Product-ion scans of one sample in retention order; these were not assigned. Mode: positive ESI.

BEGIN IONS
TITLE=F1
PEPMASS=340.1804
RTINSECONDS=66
110.0722 17
129.1026 6
147.0737 11
168.0729 6
188.0717 8
205.0987 9
227.1033 19
244.1299 100
245.1379 8
249.0920 7
260.1055 5
266.1255 24
267.1390 5
287.1328 6
299.1701 5
305.1383 8
323.1471 37
324.1544 10
END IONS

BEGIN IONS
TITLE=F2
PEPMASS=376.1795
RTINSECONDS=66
132.1021 68
181.0596 28
188.0730 57
199.0685 26
201.1222 24
205.0993 61
217.0823 44
227.0666 17
229.1189 19
233.1285 58
235.1540 18
245.0804 100
247.1292 37
261.1230 92
279.1368 23
312.1550 33
312.1837 16
358.1608 59
END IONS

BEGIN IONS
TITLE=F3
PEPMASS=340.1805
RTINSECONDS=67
101.0726 10
110.0708 19
129.1041 8
130.0498 7
147.0777 17
155.0955 7
168.0756 6
205.1044 7
227.1025 26
244.1316 100
245.1071 8
245.1317 20
249.1021 17
266.1251 24
288.1178 7
305.1342 17
306.1093 6
323.1498 26
END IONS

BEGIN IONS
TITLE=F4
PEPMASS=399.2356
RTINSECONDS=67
116.0626 3
120.0828 2
158.0916 7
159.0963 2
175.1228 11
188.0708 12
189.0708 3
197.1282 10
198.1321 2
205.0976 16
206.1049 3
226.1212 2
230.1052 2
271.1755 3
332.1517 2
382.2042 2
383.2173 3
399.2350 100
END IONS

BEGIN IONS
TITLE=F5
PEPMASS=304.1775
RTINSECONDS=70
116.0710 59
129.1051 51
132.1019 77
150.0577 35
159.1166 35
171.0991 35
173.0882 68
185.1328 42
185.1599 83
188.0698 66
189.0811 45
189.1214 43
205.0982 57
213.1605 63
215.1400 43
228.1930 38
245.1270 100
246.1283 53
END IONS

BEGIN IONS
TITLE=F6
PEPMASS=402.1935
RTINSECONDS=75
102.0560 20
130.0499 27
148.0618 89
173.0915 20
188.0712 26
201.0901 17
201.1179 20
230.1185 32
235.0951 68
243.1422 15
258.1440 20
314.1441 16
332.1461 100
333.1539 18
356.1654 19
373.1672 23
400.2444 41
402.1955 16
END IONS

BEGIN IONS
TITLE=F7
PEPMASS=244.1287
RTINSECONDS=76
75.0657 12
84.0794 12
88.0306 10
101.1133 11
104.0467 12
106.0546 12
129.1003 20
130.0480 17
130.0914 12
132.0656 14
147.0682 10
157.1192 10
159.0918 10
181.1030 11
199.1125 22
226.1472 10
229.1182 18
244.1277 100
END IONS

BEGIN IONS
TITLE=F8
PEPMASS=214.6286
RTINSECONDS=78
86.0852 15
115.0859 36
129.0620 15
130.0477 100
131.0594 15
143.1154 23
145.1056 28
157.1339 18
171.1068 20
183.1483 23
185.1265 60
185.1770 17
187.1688 16
196.1121 15
198.1016 16
199.1104 19
201.1204 17
213.1257 39
END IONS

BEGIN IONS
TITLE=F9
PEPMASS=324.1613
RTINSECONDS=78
112.0888 18
116.0674 27
120.0801 35
159.0812 19
166.0834 25
173.1302 21
183.1521 23
196.1167 24
200.1452 20
210.0803 33
226.1246 20
229.1539 59
244.1378 18
251.0995 21
267.1396 18
272.1346 100
273.1345 44
324.1576 46
END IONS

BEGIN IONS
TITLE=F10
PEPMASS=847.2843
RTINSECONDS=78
199.0738 11
229.1576 15
241.0753 10
244.1304 23
259.1006 12
276.1368 16
328.1142 9
345.1675 11
444.2426 10
446.1866 11
474.1863 25
582.3158 11
603.2447 17
701.2205 11
749.3171 21
750.3181 11
807.9959 46
847.2828 100
END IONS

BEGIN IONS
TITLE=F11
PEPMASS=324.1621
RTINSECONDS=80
120.0825 20
130.0559 28
183.1265 22
183.1507 37
187.1092 16
207.1202 25
229.1335 23
229.1566 41
234.0161 17
244.1426 19
246.1036 14
247.1473 14
249.1500 16
255.1046 45
272.1015 21
272.1364 100
273.1281 16
297.0493 15
END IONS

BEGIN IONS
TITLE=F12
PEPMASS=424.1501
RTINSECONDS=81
102.0544 64
129.0398 18
130.0484 32
147.0776 100
186.0879 16
197.1286 25
201.0839 32
229.1204 27
241.1628 17
242.0774 20
244.1308 58
249.1653 21
259.1075 28
276.1333 41
277.1161 17
277.1434 18
310.1058 16
345.1548 22
END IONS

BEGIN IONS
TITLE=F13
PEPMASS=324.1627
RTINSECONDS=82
86.0960 12
166.0820 11
175.1101 8
177.0974 8
181.0939 11
183.1487 25
184.1494 9
200.1505 21
210.0921 14
227.1138 10
229.1570 43
230.1522 15
244.1178 8
247.1458 11
255.1061 11
272.1336 100
273.1356 25
301.1524 17
END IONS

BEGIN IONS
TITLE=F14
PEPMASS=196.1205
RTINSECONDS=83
84.0811 10
120.0628 13
120.0810 100
120.9926 13
121.0852 12
130.1082 6
131.0895 12
148.0063 8
161.0670 11
169.1118 7
169.1345 38
181.1095 16
196.1196 22
END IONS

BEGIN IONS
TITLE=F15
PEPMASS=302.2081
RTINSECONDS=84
86.0934 51
116.0684 43
132.1009 38
158.0989 20
161.0643 30
185.1611 55
189.1296 31
197.1074 27
199.1824 90
200.1907 30
201.1174 25
213.1594 100
227.1751 65
228.1785 21
233.1561 22
285.1563 35
300.1911 22
302.2068 92
END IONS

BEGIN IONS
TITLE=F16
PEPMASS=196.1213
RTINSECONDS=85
91.0572 29
101.1056 25
103.0528 39
113.0500 22
120.0796 100
130.0830 62
147.1144 44
154.0684 17
169.1244 61
END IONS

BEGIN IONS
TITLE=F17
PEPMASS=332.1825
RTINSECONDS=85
159.0908 28
173.0923 25
185.1631 20
187.1436 39
199.1476 20
199.1856 36
201.0879 23
211.1494 26
215.1049 31
215.1393 100
216.0993 18
217.1149 29
227.1762 92
235.0889 20
314.2143 18
315.1967 22
330.1971 47
332.1793 66
END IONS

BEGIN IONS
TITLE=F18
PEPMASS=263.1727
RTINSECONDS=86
86.0952 24
129.1024 6
144.0786 6
147.1130 9
156.0763 7
157.1335 100
158.1348 10
159.0944 5
162.0898 6
185.1290 47
187.1072 6
188.0693 13
195.1138 10
226.1528 9
244.1659 72
245.0908 11
245.1679 12
246.0705 6
END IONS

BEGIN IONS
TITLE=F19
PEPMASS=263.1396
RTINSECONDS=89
86.0971 10
98.0603 3
120.0863 4
129.1063 4
147.1104 6
157.1340 55
171.1165 6
173.1223 4
185.1274 34
188.0717 8
195.1139 6
203.0846 3
226.1537 7
227.1319 3
244.1649 37
245.0925 17
246.1050 4
263.1399 100
END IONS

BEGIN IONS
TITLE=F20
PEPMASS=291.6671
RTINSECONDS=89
84.0239 48
99.0750 49
110.0723 63
118.0894 75
129.1035 92
156.0796 65
173.1276 48
182.0771 59
205.0959 62
215.1367 83
216.1445 62
219.1604 94
240.1257 100
245.1459 60
247.1079 59
247.1472 74
283.1551 53
290.1121 88
END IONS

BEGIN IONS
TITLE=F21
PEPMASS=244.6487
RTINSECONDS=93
84.0426 30
101.1097 26
129.1034 17
130.0847 27
147.0745 20
147.1122 59
175.0870 22
181.0973 22
183.0966 21
197.1229 17
200.1498 20
201.1258 18
217.1346 100
218.1378 19
226.0614 18
226.1246 43
226.1559 21
227.1079 16
END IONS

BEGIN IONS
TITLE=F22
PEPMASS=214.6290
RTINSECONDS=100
84.0423 15
86.0952 14
102.0589 5
115.0829 12
116.0628 5
130.0503 100
132.0513 5
147.0256 6
157.1301 26
158.1345 5
166.1264 8
167.1214 8
183.1468 5
185.1293 21
194.1148 5
197.1277 11
198.1391 4
213.1231 9
END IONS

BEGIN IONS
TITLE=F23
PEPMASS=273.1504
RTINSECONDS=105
106.0497 15
118.0845 75
119.0842 24
130.0471 28
132.0986 13
169.1326 20
184.1084 18
185.0915 13
195.0730 23
201.1176 22
213.0979 17
215.1384 16
225.0851 20
230.1150 100
231.1145 28
250.1459 20
270.1109 14
271.1634 13
END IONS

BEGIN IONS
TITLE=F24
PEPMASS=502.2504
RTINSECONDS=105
185.0927 6
187.1075 100
188.1105 8
198.0832 6
199.1112 16
217.0817 9
227.1036 11
242.1505 5
244.0972 7
244.1325 15
286.1755 5
301.1516 11
316.1443 5
331.1615 13
344.1817 41
345.1930 7
500.2654 15
502.2502 45
END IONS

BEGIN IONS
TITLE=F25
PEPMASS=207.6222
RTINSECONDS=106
84.0422 6
84.0829 5
101.0697 6
102.0576 7
115.0840 8
129.1044 7
130.0491 100
131.0566 7
132.0807 5
142.8743 6
142.8988 5
143.1177 27
166.1209 7
168.9855 5
171.1119 19
178.0692 6
197.1625 6
198.1258 12
END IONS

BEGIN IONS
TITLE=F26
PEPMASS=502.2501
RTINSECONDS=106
187.1078 100
188.1130 13
199.0697 12
199.1078 13
226.1228 7
227.1007 15
229.1206 7
244.1295 20
286.1787 7
298.1402 6
301.1531 10
316.1440 8
331.1609 6
344.1833 67
345.1884 12
385.1711 8
500.2721 13
502.2488 43
END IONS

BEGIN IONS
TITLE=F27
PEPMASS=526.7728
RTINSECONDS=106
110.0715 14
178.1314 10
197.1273 10
203.1024 100
223.1569 37
239.1487 14
240.1285 11
244.1322 26
244.1634 26
251.1517 36
286.1765 21
327.1666 10
341.2223 30
342.2180 11
361.2019 13
366.2141 9
525.2148 11
526.7734 78
END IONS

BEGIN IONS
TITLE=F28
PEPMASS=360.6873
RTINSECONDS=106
110.0723 69
116.0692 100
129.1051 52
134.0416 11
176.1145 26
198.1298 12
199.1824 58
207.1472 13
215.1342 11
226.1201 20
227.1080 13
227.1762 82
235.1219 18
244.1241 18
247.1311 20
251.1471 17
355.1592 11
360.6892 43
END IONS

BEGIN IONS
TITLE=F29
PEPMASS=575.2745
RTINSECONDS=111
187.1084 12
199.1073 17
215.1407 10
216.0988 7
217.1293 11
227.1046 28
244.0963 17
244.1298 39
245.1292 14
294.1720 7
330.1698 9
331.1620 9
340.1910 7
428.2115 7
486.2215 8
572.3029 8
573.2838 55
575.2821 100
END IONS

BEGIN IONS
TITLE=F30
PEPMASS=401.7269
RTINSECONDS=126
129.1014 8
136.0786 6
147.0746 6
173.0951 6
183.1504 9
187.1057 7
197.1286 8
200.1408 5
215.1414 8
226.1155 6
227.1025 19
233.1317 6
244.1284 100
245.1321 17
261.1239 8
281.1970 12
299.2074 29
396.2602 9
END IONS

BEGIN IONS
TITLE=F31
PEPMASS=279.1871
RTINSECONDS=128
116.0711 100
117.0737 6
129.1016 7
230.1504 15
279.1874 4
END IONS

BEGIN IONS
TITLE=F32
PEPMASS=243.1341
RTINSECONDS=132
84.0395 15
86.0957 7
120.0702 14
129.1039 12
130.0507 8
144.1312 7
164.0756 8
172.1436 8
173.1421 8
183.1472 10
197.1274 100
199.1820 10
214.1619 11
217.1202 11
225.1234 84
228.1082 11
229.1204 7
243.1374 96
END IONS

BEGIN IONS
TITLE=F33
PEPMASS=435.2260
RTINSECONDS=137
169.1332 27
171.1131 10
173.1312 8
187.1023 11
187.1445 9
197.1295 10
215.1026 7
215.1379 8
233.1359 45
234.1369 8
243.1334 30
261.1209 29
263.1373 8
298.1753 20
371.2227 8
433.2268 11
433.2557 15
435.2237 100
END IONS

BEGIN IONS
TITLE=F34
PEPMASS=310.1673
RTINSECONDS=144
104.0528 100
105.0554 5
106.0485 8
129.1013 7
147.1152 8
201.1040 5
217.1333 17
226.1518 8
244.1651 84
245.1273 8
245.1663 8
310.1677 20
END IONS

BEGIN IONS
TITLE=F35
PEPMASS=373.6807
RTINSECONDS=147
86.0962 27
129.0976 14
132.1004 50
148.0613 43
167.0796 26
195.0741 38
197.1279 14
215.1401 56
217.1330 18
226.1535 18
229.1550 16
243.1321 45
244.1242 20
244.1633 100
245.1201 14
259.0728 48
284.1248 23
315.1674 17
END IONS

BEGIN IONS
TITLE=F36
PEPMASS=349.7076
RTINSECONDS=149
120.0813 13
129.1018 19
132.1011 33
143.1189 100
156.0758 16
171.1135 72
171.1460 27
183.1486 30
199.1092 23
199.1452 33
211.1404 44
217.1192 84
218.1228 14
284.1219 22
290.1515 14
312.1924 42
313.1964 16
318.1586 25
END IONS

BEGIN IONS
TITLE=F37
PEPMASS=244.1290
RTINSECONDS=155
115.0942 10
120.0675 12
130.0513 8
132.1022 17
136.0748 12
147.0751 15
172.1288 8
183.0926 9
188.8406 2
197.1385 10
211.1459 6
217.1387 12
225.1182 16
226.1216 7
229.1150 13
244.1253 100
END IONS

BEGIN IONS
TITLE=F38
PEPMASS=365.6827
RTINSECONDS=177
116.0714 66
118.0887 14
120.0662 70
147.1114 15
167.0820 99
200.1212 17
201.1259 14
215.0866 45
216.0955 11
217.1335 70
226.1542 40
229.1525 56
243.0751 26
244.1667 100
245.1275 37
245.1579 13
251.1530 17
289.1305 24
END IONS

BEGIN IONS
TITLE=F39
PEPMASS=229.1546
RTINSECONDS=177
182.3121 5
229.1535 100
END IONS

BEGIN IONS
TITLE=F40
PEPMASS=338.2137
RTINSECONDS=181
86.0939 9
116.0707 100
117.0710 6
166.0625 13
220.1109 7
237.1341 43
251.1388 5
261.1387 7
279.1471 7
END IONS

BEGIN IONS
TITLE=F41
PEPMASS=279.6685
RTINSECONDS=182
120.0670 30
120.0819 47
121.0798 21
166.0535 30
166.0870 50
167.0867 19
171.1507 69
172.1154 14
180.1095 14
195.1111 20
197.1366 25
199.1463 100
200.1485 34
201.0470 14
230.1604 20
231.1681 17
251.1375 16
263.1400 41
END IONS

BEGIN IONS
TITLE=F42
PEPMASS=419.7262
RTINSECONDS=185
86.0913 5
116.0703 13
183.1487 6
213.0904 4
217.1268 5
230.1123 100
231.1186 19
245.1291 9
252.1259 7
337.2225 5
365.2159 11
366.2264 6
371.2097 4
399.2022 8
END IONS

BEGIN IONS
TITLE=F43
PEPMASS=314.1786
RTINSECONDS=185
86.0965 11
87.0998 5
116.0732 9
132.1074 5
155.0814 19
206.0961 5
215.1409 5
217.1350 75
218.1400 6
223.1456 5
229.1548 27
233.0932 6
245.1282 100
246.1318 10
257.1190 5
286.1826 5
302.1432 11
307.1401 5
END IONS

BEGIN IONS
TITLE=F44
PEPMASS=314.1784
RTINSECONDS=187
120.0814 52
127.0854 35
156.0856 38
165.0840 36
166.0877 42
169.0751 36
215.1297 46
217.1317 59
218.1192 45
229.1466 82
236.1539 38
245.1328 100
246.1297 57
252.1236 38
269.2204 37
296.0654 48
302.1513 37
312.1392 52
END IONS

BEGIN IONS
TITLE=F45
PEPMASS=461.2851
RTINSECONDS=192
110.0714 13
116.0719 45
169.1395 11
183.1461 12
197.1262 17
199.1078 16
205.0957 13
227.1012 15
229.1566 100
231.1546 13
233.1671 12
235.1489 12
245.1089 36
245.1318 15
251.1441 25
280.1291 15
284.1854 15
342.1792 13
END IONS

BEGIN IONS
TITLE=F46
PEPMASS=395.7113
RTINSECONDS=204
116.0583 5
116.0740 11
120.0821 10
136.0728 12
164.1223 6
166.0650 7
183.1499 8
217.1333 11
229.1552 100
230.1546 5
233.1279 11
237.1392 15
245.1252 16
257.1332 5
261.1252 17
350.2212 12
364.2411 6
383.2296 6
END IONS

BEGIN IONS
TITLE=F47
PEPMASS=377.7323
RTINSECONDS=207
112.0906 5
116.0710 17
118.0837 5
183.1538 11
195.1503 13
197.1363 11
225.1759 8
229.1548 100
230.1587 14
254.1996 7
263.1418 18
265.1642 8
282.1925 16
283.1988 6
290.1368 17
296.1947 12
360.1926 9
376.2221 7
END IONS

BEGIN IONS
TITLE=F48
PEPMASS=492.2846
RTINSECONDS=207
116.0682 17
120.0681 17
169.1356 16
213.1248 14
213.1544 25
229.1548 32
230.1156 13
233.1674 34
245.1182 15
261.1597 30
263.1398 54
264.1436 17
279.1708 29
296.1960 21
326.2073 19
360.1919 100
361.1926 24
490.3138 19
END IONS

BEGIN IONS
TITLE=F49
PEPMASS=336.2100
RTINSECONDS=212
86.0993 23
120.0807 74
121.0856 23
126.0560 17
132.1016 100
167.1180 7
171.1513 73
195.1125 13
196.1117 9
197.1234 15
199.1447 33
217.1318 15
245.1262 19
263.1412 7
279.1701 22
294.1838 10
296.1945 32
314.1737 8
END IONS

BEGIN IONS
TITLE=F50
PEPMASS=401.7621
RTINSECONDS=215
116.0706 11
166.0618 10
178.1351 8
211.1418 7
221.1004 6
223.1565 17
229.1521 100
230.1561 18
233.1400 9
234.1286 14
244.1298 4
251.1503 68
261.1358 8
318.2251 5
324.2187 6
364.2282 28
365.2325 9
376.1995 19
END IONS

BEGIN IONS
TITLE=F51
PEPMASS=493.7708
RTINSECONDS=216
116.0706 100
136.0750 16
155.0817 13
171.1474 16
183.1522 15
199.1452 20
217.1311 18
229.1529 37
230.1591 12
235.1479 33
245.1309 38
252.1327 11
263.1400 42
264.1471 11
337.2220 22
365.2253 16
383.2310 18
399.2057 14
END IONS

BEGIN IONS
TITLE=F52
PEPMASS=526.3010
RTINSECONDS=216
116.0677 24
169.0718 10
171.0931 18
197.0735 11
215.1371 26
217.1354 13
227.1548 31
229.1555 57
235.1420 15
245.1258 13
268.1376 12
312.1677 31
313.1839 12
359.2393 11
395.2272 44
413.2252 14
524.2811 35
526.3007 100
END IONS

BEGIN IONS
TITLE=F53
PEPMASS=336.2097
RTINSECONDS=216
86.0985 15
93.0700 15
115.0916 14
118.0842 16
120.0800 69
132.1028 77
161.0966 15
168.0787 16
171.1495 61
172.1508 21
192.0834 19
199.1440 100
221.1355 17
244.1361 26
272.1019 15
294.1742 19
303.1214 19
310.2097 22
END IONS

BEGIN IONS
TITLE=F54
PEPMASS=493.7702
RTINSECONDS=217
116.0701 100
136.0795 22
169.1381 21
183.1519 35
185.1544 18
211.1442 22
217.1355 32
229.1584 100
230.1596 26
235.1105 23
235.1411 42
245.1284 33
252.1322 21
254.1436 20
263.1404 39
337.2209 28
360.1882 23
365.2224 22
END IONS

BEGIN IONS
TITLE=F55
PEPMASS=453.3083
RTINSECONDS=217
120.0810 17
166.0872 75
167.0916 13
171.1164 18
211.1832 21
215.1358 29
217.1316 15
223.1420 11
227.1049 28
229.1597 55
239.1705 14
245.1313 16
265.1559 18
268.1632 11
326.1714 28
340.2232 19
350.2122 14
453.3073 100
END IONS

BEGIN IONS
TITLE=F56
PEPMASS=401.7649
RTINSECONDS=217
116.0719 25
180.0832 25
183.1421 22
197.1275 25
217.1439 23
218.1312 23
221.1037 27
229.1128 36
229.1550 100
230.1539 50
237.0655 25
249.1014 62
251.1437 41
268.1248 28
310.1561 22
362.1897 53
364.2354 40
392.1829 25
END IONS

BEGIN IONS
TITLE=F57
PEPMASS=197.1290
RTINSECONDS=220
113.0736 8
124.0993 7
129.0280 5
169.1313 15
197.1311 100
END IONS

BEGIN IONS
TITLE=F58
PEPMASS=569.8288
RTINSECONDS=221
132.1013 12
185.1662 17
197.1297 11
199.1426 16
213.1594 23
217.1351 15
227.1021 12
229.1542 62
230.1138 12
245.1127 100
246.1195 14
312.2241 24
342.1812 14
343.1820 12
344.1822 14
358.1903 22
359.2047 12
455.2664 15
END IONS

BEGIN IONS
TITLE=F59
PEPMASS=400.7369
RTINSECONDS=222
110.0715 12
116.0715 100
120.0846 11
121.0923 12
183.1313 12
215.1354 16
229.1473 26
247.0756 10
253.0806 12
261.1325 11
267.1413 11
271.0727 10
271.0973 10
297.1790 12
303.0229 12
335.0323 13
362.1699 22
364.1931 10
END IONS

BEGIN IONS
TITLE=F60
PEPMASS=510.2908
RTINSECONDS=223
116.0693 43
117.0750 8
167.1181 8
183.1512 7
211.1400 7
213.1654 7
229.1269 6
229.1580 20
235.1470 9
244.1333 7
245.1134 24
254.1431 9
282.1448 100
283.1537 11
367.2381 12
395.2281 89
396.2311 25
510.2839 26
END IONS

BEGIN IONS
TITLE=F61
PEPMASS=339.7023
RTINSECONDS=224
105.0327 6
116.0709 100
117.0742 12
185.1065 24
195.0939 5
197.1107 4
212.1159 48
280.1825 6
325.1492 6
325.2018 23
336.1769 4
END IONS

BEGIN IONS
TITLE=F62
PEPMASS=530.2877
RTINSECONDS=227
116.0711 28
140.0728 17
169.1317 13
184.1068 22
185.0882 13
186.1192 10
197.1239 8
202.1252 12
215.1254 8
215.1443 8
216.1424 9
229.1544 100
230.1085 19
244.1300 13
268.1696 15
310.1323 8
386.1794 10
530.2902 53
END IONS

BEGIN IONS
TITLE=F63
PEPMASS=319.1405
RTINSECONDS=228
108.0544 2
110.0733 2
146.0420 2
148.0442 2
160.0836 2
161.0967 2
163.0629 6
175.0999 2
186.1037 4
206.0525 2
231.1195 9
232.1271 4
233.1592 2
234.1409 4
276.1577 2
277.1264 25
278.1317 6
319.1382 100
END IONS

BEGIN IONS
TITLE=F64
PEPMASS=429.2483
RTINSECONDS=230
116.0692 44
158.0878 33
215.1410 77
217.1320 20
229.1519 46
255.1740 21
263.1017 23
269.1862 32
270.1348 21
281.1359 21
287.1433 31
298.1700 51
316.1652 43
330.1881 24
395.1667 21
427.1781 40
427.2540 22
429.2451 100
END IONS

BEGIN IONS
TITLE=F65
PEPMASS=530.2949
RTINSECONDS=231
116.0704 44
155.0854 17
187.1038 37
227.1185 27
229.1577 100
230.1604 46
245.1138 43
255.1037 22
268.1591 24
274.1429 19
283.1088 64
284.1104 20
340.1911 25
360.1926 24
370.1698 21
380.1596 32
381.1700 18
382.2384 18
END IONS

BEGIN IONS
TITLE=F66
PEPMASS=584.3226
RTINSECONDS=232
116.0704 31
183.1476 21
211.1430 31
217.1304 17
229.1550 100
230.1177 17
230.1559 22
231.1233 30
235.1475 27
244.1320 19
245.1160 33
259.1075 17
263.1375 36
326.2043 65
360.1943 30
361.1971 15
365.2255 19
383.2289 27
END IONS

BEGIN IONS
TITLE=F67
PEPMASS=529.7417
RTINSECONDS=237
183.1389 22
227.1181 26
229.1543 100
230.1534 37
244.1255 39
245.1129 28
251.0895 22
255.1158 55
263.1409 27
274.1110 30
283.1006 22
302.1579 31
326.1981 27
337.1611 23
424.1979 29
447.2076 23
460.2369 28
529.7458 37
END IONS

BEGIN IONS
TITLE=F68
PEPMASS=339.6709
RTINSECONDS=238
86.0997 10
116.0516 11
116.0719 75
150.0679 10
164.0442 8
183.1455 12
231.1243 15
239.1795 8
242.0753 9
257.0812 17
258.0675 26
261.1257 14
280.1331 10
294.1532 9
298.0771 8
323.1846 11
325.1377 100
326.1398 21
END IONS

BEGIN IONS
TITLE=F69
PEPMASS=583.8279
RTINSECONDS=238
116.0702 32
118.0881 16
213.1596 21
227.1063 39
229.1573 18
241.1558 38
242.1522 23
245.1093 16
245.1247 14
247.1213 19
263.1375 17
285.1787 15
326.1968 15
342.1825 14
344.1778 100
345.1809 30
360.1946 46
361.1884 17
END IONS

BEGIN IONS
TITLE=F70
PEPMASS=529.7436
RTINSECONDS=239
86.0954 20
116.0683 18
195.1109 10
215.1423 13
227.1171 15
229.1558 100
230.1649 11
231.1636 16
245.0890 11
245.1243 19
255.1126 27
274.1583 11
302.1543 12
326.2266 12
370.1399 10
375.1189 9
492.1891 10
513.2521 10
END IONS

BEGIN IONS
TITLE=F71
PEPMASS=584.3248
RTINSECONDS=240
116.0725 39
143.0856 23
183.1534 23
211.1387 82
227.1059 24
229.1485 49
230.1113 25
231.1254 90
242.1506 66
259.1174 76
263.1481 38
326.2088 74
344.1845 79
356.1694 51
360.1933 100
469.2614 42
470.2670 23
584.3303 46
END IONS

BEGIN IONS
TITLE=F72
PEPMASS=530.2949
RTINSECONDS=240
86.0780 10
116.0744 17
155.0741 12
213.1552 12
220.1338 12
227.1088 12
229.1534 100
230.1575 15
231.0965 13
244.1292 14
255.1182 11
256.1223 17
259.1032 11
283.1086 27
326.2028 11
341.1830 10
511.2438 11
530.2985 55
END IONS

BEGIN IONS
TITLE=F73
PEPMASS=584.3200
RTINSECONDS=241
116.0686 21
183.1452 52
211.1439 47
229.1510 26
231.1201 52
242.1578 15
245.1079 13
259.1181 97
261.1433 13
326.1096 13
326.2065 100
327.2063 30
344.1741 18
356.1712 29
441.2574 18
469.2537 65
470.2537 33
584.3232 57
END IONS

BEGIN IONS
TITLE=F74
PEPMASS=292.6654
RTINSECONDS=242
86.0932 15
116.0724 20
117.0766 26
163.0645 33
183.0601 23
194.1165 18
203.0600 20
210.1387 20
216.1087 23
217.0171 20
217.0678 22
217.9990 17
231.1199 85
232.0802 26
239.1819 17
246.0381 17
259.1216 50
291.0490 100
END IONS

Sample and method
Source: Staphylococcus epidermidis
MS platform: maXis
Sample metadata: material: bacterial culture supernatant extract; extract: methanol; setting: healthy human skin isolate; medium: Tryptic Soy Broth
Data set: Staphylococcus healthy skin isolates
